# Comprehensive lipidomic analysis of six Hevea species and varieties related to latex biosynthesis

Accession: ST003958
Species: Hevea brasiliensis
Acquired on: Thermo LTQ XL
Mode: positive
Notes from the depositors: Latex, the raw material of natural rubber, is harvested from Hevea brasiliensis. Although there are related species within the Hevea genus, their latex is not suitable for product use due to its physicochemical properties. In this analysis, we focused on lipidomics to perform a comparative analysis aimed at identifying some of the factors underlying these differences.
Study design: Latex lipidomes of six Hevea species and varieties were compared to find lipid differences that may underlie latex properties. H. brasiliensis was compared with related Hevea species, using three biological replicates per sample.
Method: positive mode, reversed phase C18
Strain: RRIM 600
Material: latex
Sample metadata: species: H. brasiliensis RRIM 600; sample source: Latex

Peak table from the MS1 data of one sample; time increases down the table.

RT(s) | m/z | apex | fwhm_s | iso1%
1750 | 1384.9 | 1.6e4 | 16 | -
1750 | 936.9 | 1.3e4 | 40 | 48
1750 | 1383.4 | 1.0e4 | 24 | -
1754 | 1520.9 | 2.5e4 | 12 | -
1754 | 1520.4 | 2.3e4 | 16 | -
1754 | 1420.9 | 1.8e4 | 16 | -
1754 | 697.2 | 1.8e4 | 166 | -
1754 | 1459.3 | 1.6e4 | 24 | 60
1754 | 1457.4 | 1.4e4 | 24 | -
1754 | 1421.4 | 1.3e4 | 20 | 106
1754 | 1420.4 | 8.2e3 | 20 | -
1754 | 964.9 | 7.6e3 | 41 | -
1754 | 1095.3 | 6.8e3 | 134 | -
1754 | 281.1 | 6.2e3 | 28 | -
1758 | 1495.9 | 2.1e4 | 28 | -
1758 | 1495.4 | 2.1e4 | 16 | -
1758 | 1556.9 | 2.1e4 | 28 | -
1758 | 1557.4 | 2.0e4 | 16 | 116
1758 | 1558.9 | 1.7e4 | 12 | -
1758 | 1457.9 | 1.6e4 | 16 | 120
1758 | 1259.6 | 1.2e4 | 246 | -
1758 | 950.9 | 9.7e3 | 24 | 65
1758 | 763.4 | 6.8e3 | 210 | -
1762 | 1532.4 | 2.0e4 | 16 | 69
1762 | 1596.0 | 2.0e4 | 16 | -
1762 | 1494.4 | 1.3e4 | 20 | -
1762 | 745.3 | 1.0e4 | 168 | -
1762 | 1530.9 | 9.0e3 | 12 | -
1766 | 1431.3 | 4.1e4 | 16 | 132
1766 | 1570.4 | 2.1e4 | 20 | -
1766 | 1568.9 | 1.8e4 | 12 | 105
1766 | 1532.9 | 1.8e4 | 16 | 78
1766 | 1470.9 | 8.3e3 | 20 | -
1766 | 1572.4 | 6.8e3 | 24 | -
1766 | 687.2 | 6.2e3 | 312 | -
1770 | 1169.1 | 3.8e4 | 16 | 82
1770 | 1507.4 | 1.1e4 | 12 | -
1770 | 1507.9 | 1.1e4 | 12 | -
1770 | 1470.4 | 1.0e4 | 20 | -
1774 | 1581.0 | 9.0e3 | 12 | 141
